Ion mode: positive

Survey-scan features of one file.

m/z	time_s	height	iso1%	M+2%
484.388	731	3.1e1	-	-
110.521	731	1.1e1	-	-
213.904	731	6.1e0	-	-
445.308	731	3.6e1	-	-
297.147	731	3.0e0	-	-
454.392	732	2.7e1	-	-
131.964	732	3.0e0	-	-
182.972	732	3.6e1	-	-
117.961	732	1.3e1	-	-
112.079	732	3.0e0	-	-
349.296	733	1.8e1	-	-
313.905	733	9.1e0	-	-
117.927	733	3.0e0	-	-
145.957	733	1.5e1	-	-
101.071	733	1.0e1	-	-
101.508	733	7.2e0	-	-
367.316	733	6.1e0	-	-
187.972	733	4.1e0	-	-
169.973	734	7.8e0	-	-
165.987	734	2.3e1	-	-
277.183	734	1.9e1	-	-
371.281	735	2.8e1	-	-
100.011	735	1.4e1	-	-
597.296	735	7.1e0	-	-
102.093	735	6.1e0	-	-
139.471	735	3.0e0	-	-
100.956	735	8.1e0	-	-
172.982	735	3.0e0	-	-
186.965	736	3.5e1	-	-
128.954	736	2.8e1	-	-
414.333	736	4.1e0	-	-
336.305	736	1.0e1	-	-
114.019	736	7.1e0	-	-
243.887	737	1.8e1	-	-
179.995	737	7.1e0	-	-
262.146	737	5.1e0	-	-
241.889	737	2.9e1	-	-
522.354	737	2.5e1	-	-
126.971	737	9.1e0	-	-
244.881	737	7.1e0	-	-
416.295	737	4.1e0	-	-
113.015	738	2.3e1	-	-
223.994	738	2.7e1	-	-
145.955	738	1.4e1	-	-
302.906	738	4.1e0	-	-
372.282	739	1.0e1	-	-
109.027	739	6.1e0	-	-
262.163	739	3.0e0	-	-
336.262	740	6.1e0	-	-
102.505	740	6.1e0	-	-
306.898	740	5.1e0	-	-
165.989	741	1.8e1	-	-
459.337	741	8.1e0	-	-
108.972	741	4.4e0	-	-
183.959	741	4.2e0	-	-
121.959	742	3.0e0	-	-
335.257	742	1.0e1	-	-
138.990	742	7.9e0	-	-
293.887	742	4.1e0	-	-
109.018	742	4.1e0	-	-
102.031	742	3.0e0	-	-
313.270	742	3.0e0	-	-
284.917	743	7.1e0	-	-
158.007	743	1.1e1	-	-
110.522	744	1.1e1	-	-
185.984	744	6.4e0	-	-
115.968	744	2.8e1	-	-
101.507	744	8.3e0	-	-
130.969	745	2.2e1	-	-
156.995	745	1.3e1	-	-
163.992	745	8.1e0	-	-
102.127	745	7.1e0	-	-
223.987	746	1.8e1	-	-
124.959	746	9.0e0	-	-
100.012	746	1.2e1	-	-
101.509	746	7.1e0	-	-
524.373	746	4.1e0	-	-
143.960	747	3.4e1	-	-
112.967	747	1.0e1	-	-
340.351	747	9.1e0	-	-
169.981	747	9.1e0	-	-
282.910	748	9.0e0	-	-
102.035	748	7.1e0	-	-
109.964	748	3.0e0	-	-
128.958	749	2.4e1	-	-
556.449	749	1.7e1	-	-
158.004	749	1.2e1	-	-
273.888	749	3.0e0	-	-
149.954	749	7.1e0	-	-
113.015	750	2.3e1	-	-
153.971	750	1.2e1	-	-
279.161	750	1.2e1	-	-
163.992	750	9.0e0	-	-
241.885	750	2.6e1	-	-
145.952	750	2.5e1	-	-
100.963	750	3.0e0	-	-
522.365	751	2.0e1	-	-
112.961	751	8.1e0	-	-
171.995	751	6.1e0	-	-
115.967	751	2.8e1	-	-
243.888	751	2.5e1	-	-
128.953	751	2.4e1	-	-
101.011	751	9.0e0	-	-
600.459	751	6.1e0	-	-
223.989	752	1.9e1	-	-
149.026	752	1.9e1	-	-
141.990	752	1.8e1	-	-
100.012	752	1.6e1	-	-
242.890	752	8.9e0	-	-
561.368	752	5.4e0	-	-
140.996	753	2.8e1	-	-
113.016	753	2.5e1	-	-
142.985	753	1.6e1	-	-
140.952	753	1.3e1	-	-
178.994	753	1.0e1	-	-
127.971	753	4.1e0	-	-
111.981	753	1.1e1	-	-
125.960	753	6.0e0	-	-
146.989	753	5.1e0	-	-
420.793	753	3.0e0	-	-
313.902	754	1.3e1	-	-
144.986	754	1.4e1	-	-
101.969	755	6.1e0	-	-
109.972	755	4.1e0	-	-
213.886	755	7.1e0	-	-
138.975	756	1.4e1	-	-
153.957	756	6.7e0	-	-
147.966	756	6.1e0	-	-
112.080	756	5.1e0	-	-
257.915	756	4.1e0	-	-
182.969	756	3.3e1	-	-
145.956	756	1.7e1	-	-
101.512	756	1.1e1	-	-
284.922	756	9.1e0	-	-
114.018	756	7.1e0	-	-
452.382	756	6.1e0	-	-
112.243	758	5.1e0	-	-
242.895	758	9.1e0	-	-
114.012	758	8.1e0	-	-
109.521	758	6.1e0	-	-
473.345	759	3.2e1	-	-
171.145	759	3.0e0	-	-
112.519	759	3.2e1	-	-
429.325	759	3.2e1	-	-
115.965	759	2.5e1	-	-
205.088	760	8.1e0	-	-
101.006	760	7.1e0	-	-
496.437	760	7.1e0	-	-
111.774	760	3.0e0	-	-
165.987	760	2.0e1	-	-
241.888	761	3.1e1	-	-
102.090	761	7.1e0	-	-
301.148	761	7.1e0	-	-
102.025	761	6.1e0	-	-
243.889	761	2.2e1	-	-
340.357	761	1.4e1	-	-
127.972	761	4.1e0	-	-
112.481	761	3.0e0	-	-
223.997	762	2.2e1	-	-
112.409	762	4.1e0	-	-
149.991	762	4.1e0	-	-
363.313	762	1.5e1	-	-
522.335	762	5.9e0	-	-
178.989	763	9.1e0	-	-
386.323	763	5.1e0	-	-
166.986	763	5.1e0	-	-
165.990	763	2.3e1	-	-
158.006	763	9.1e0	-	-
169.972	764	5.1e0	-	-
109.973	764	7.1e0	-	-
163.990	764	5.1e0	-	-
103.957	764	3.0e0	-	-
509.292	765	2.1e1	-	-
489.266	765	5.1e0	-	-
102.123	765	3.0e0	-	-
138.972	765	1.0e1	-	-
452.439	765	4.1e0	-	-
112.967	766	1.1e1	-	-
182.974	766	3.7e1	-	-
429.328	766	3.5e1	-	-
115.968	766	2.5e1	-	-
306.901	766	5.1e0	-	-
102.006	766	3.0e0	-	-
130.968	767	1.4e1	-	-
101.074	767	1.2e1	-	-
491.287	767	1.2e1	-	-
125.977	767	1.2e1	-	-
256.920	767	1.1e1	-	-
137.969	767	1.3e1	-	-
149.026	767	9.1e0	-	-
429.319	768	3.5e1	-	-
114.018	768	8.6e0	-	-
110.521	768	7.1e0	-	-
239.894	768	5.1e0	-	-
147.954	768	6.8e0	-	-
532.284	768	5.1e0	-	-
291.869	768	4.1e0	-	-
363.315	769	1.7e1	-	-
301.154	769	9.1e0	-	-
160.978	769	6.1e0	-	-
